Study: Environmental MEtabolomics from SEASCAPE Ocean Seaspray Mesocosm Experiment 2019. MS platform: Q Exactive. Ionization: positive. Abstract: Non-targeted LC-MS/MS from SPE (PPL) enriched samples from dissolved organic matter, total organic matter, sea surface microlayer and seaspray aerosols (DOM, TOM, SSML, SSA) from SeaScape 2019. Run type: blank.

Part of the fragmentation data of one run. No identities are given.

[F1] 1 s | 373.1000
strong (>30%): 91.0571 287.0076
medium (5-30%): 305.0175 301.0590 270.9755 93.0540 285.0083 286.0085 73.0462 288.9849 92.0564 268.9758 357.0657 303.0195 269.9747
weak (<5%): 299.0594 278.2399 114.0724 291.1564 235.0584 118.1040 162.8719

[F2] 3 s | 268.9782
strong (>30%): 149.9910 138.1721 101.0784 99.1356 234.9627

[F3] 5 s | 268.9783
strong (>30%): 77.0819 70.0812 93.0725 187.8588 64.0973 76.9649 58.9755

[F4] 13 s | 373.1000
strong (>30%): 91.0571 287.0075
medium (5-30%): 305.0187 270.9755 93.0539 301.0587 285.0092 288.9868 303.0219 286.0109 269.9778 167.0553 73.0470 304.0208 268.9789 299.0623
weak (<5%): 357.0686 116.1367 224.8816 71.9177 92.0611 145.1059

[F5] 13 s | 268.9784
strong (>30%): 150.1929 160.1047 180.0591 73.0045 166.8252

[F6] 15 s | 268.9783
strong (>30%): 196.1706 185.0189 64.9473 123.1149 149.0951 147.0947 76.0550 79.9698 119.8797 109.0712 156.0959

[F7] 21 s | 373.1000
strong (>30%): 91.0571 287.0074
medium (5-30%): 305.0180 270.9760 301.0596 93.0541 285.0103 73.0463 286.0082 288.9834 92.0560 299.0594 268.9766 303.0183 269.9784
weak (<5%): 78.9068 339.1939 239.8428 146.8620 300.0605 357.0641 83.0056

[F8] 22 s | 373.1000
strong (>30%): 91.0571 287.0076 305.0181
medium (5-30%): 270.9756 301.0595 93.0539 288.9874 285.0091 286.0091 73.0465 92.0564 167.0552 268.9767 303.0184 269.9789 114.0733 248.3123
weak (<5%): 195.1090 109.0675 133.1777 153.9744 353.4116

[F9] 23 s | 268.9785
strong (>30%): 77.9736 260.7297 200.0717

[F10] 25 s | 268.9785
strong (>30%): 268.9755
medium (5-30%): 62.0090 99.8967 260.0649 243.1388 225.1948 53.0522 214.2169 89.0400 148.0815 263.1742 127.1223 62.9620

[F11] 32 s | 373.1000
strong (>30%): 91.0571 287.0074
medium (5-30%): 305.0185 301.0588 93.0542 270.9742 285.0097 288.9883 73.0466 304.0214 286.0096 92.0565 114.0731 167.0552 269.9792
weak (<5%): 92.0607 299.0616 303.0215 217.0830 144.1803 357.0692 112.9475

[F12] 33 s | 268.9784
strong (>30%): 213.1268 132.1266 92.8894 96.0734

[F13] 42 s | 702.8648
strong (>30%): 226.9514 158.9640 90.9764

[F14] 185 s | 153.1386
strong (>30%): 153.1384
weak (<5%): 107.0854 135.0439 125.0597 111.0438 135.0802 125.0959 59.9357 56.0239 56.0314

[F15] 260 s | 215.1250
strong (>30%): 215.1250
weak (<5%): 187.0744 183.1630 194.9490 187.1110 122.8821 114.8940 81.9818 125.8608 77.9433 166.8098

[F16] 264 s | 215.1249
strong (>30%): 215.1248
weak (<5%): 187.1094 173.0941 57.9970 187.0722 176.9368 169.0994 213.1084 112.0991 60.0810 97.8650 93.8839

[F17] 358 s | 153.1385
strong (>30%): 153.1383
weak (<5%): 135.0796 111.0430 107.0841 111.0796 125.8738 107.0483 125.0586 125.0785 123.9062 121.8570 76.8944

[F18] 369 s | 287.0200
strong (>30%): 156.0111 108.0440
medium (5-30%): 158.0065
weak (<5%): 132.0134 287.0166 68.0492 177.0671 110.0597 92.0489 96.0438 174.0211 227.1430

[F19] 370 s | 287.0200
strong (>30%): 156.0112 108.0441
medium (5-30%): 158.0066
weak (<5%): 132.0136 68.0493 287.0173 110.0596 177.0672 92.0491 157.0140 96.0440 174.0213

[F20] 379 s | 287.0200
strong (>30%): 156.0111 108.0440
medium (5-30%): 158.0065
weak (<5%): 68.0491 177.0669 132.0137 92.0490 287.0168 110.0597 174.0214 96.0439 79.0172

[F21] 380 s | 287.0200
strong (>30%): 156.0111 108.0440
medium (5-30%): 158.0067
weak (<5%): 132.0134 68.0492 177.0669 110.0597 287.0172 92.0493 174.0214 157.0143 96.0438

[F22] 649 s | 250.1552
strong (>30%): 250.1561 205.0966
medium (5-30%): 204.1024 160.0395 97.9326
weak (<5%): 183.9695 180.9986 118.8539 195.0743 241.3013 113.9870 149.9033 63.0287 205.9817 54.9230 95.8548

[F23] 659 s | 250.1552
strong (>30%): 250.1563 205.0968
medium (5-30%): 160.0388 190.0859
weak (<5%): 82.9643 235.8996 145.1858 141.0405 55.0524

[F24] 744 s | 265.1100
strong (>30%): 265.1111 122.0711 123.0789 237.1163
medium (5-30%): 220.0911 116.0519 167.0906 205.0865 191.0692 174.1008 191.1284
weak (<5%): 160.8232 93.0001 259.9908 83.0179

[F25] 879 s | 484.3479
strong (>30%): 101.0594
medium (5-30%): 174.8281 101.0900 367.0524 171.0223 396.1705 106.0945 115.8491 78.9453 74.9082 332.8491 476.8515 56.0831

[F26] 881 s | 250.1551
strong (>30%): 250.1562 205.0967
medium (5-30%): 160.0387 204.1003
weak (<5%): 232.1348 126.1524 113.0046 190.1446 199.8609 177.9718 90.0124 59.9742

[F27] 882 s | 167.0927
strong (>30%): 167.0941 139.0977 122.0711
medium (5-30%): 81.0445 140.0815
weak (<5%): 107.0855 120.9803 150.0656 125.0708 79.0539 149.0706 83.9889 149.0591

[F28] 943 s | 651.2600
strong (>30%): 337.1236 336.1197 338.1261
weak (<5%): 149.9915 152.8425 327.2062 296.2360 99.0685 167.9083 101.8862 183.9239 125.9084 125.9950 64.0507 94.9915 50.0439

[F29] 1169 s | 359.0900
strong (>30%): 316.0388 236.1304 317.0463
medium (5-30%): 301.0157 278.1775 344.0648 116.0524 263.1524 359.0889
weak (<5%): 221.1079 88.0213 119.9119 229.9719 223.1263 53.9340 119.9213

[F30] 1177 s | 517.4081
strong (>30%): 236.1365
medium (5-30%): 517.4146 193.1315 457.3738
weak (<5%): 176.0955 376.2657 379.3593 392.1975 271.9220 399.8460 54.0083 270.8589 420.7912 259.2598 96.8627 127.9116
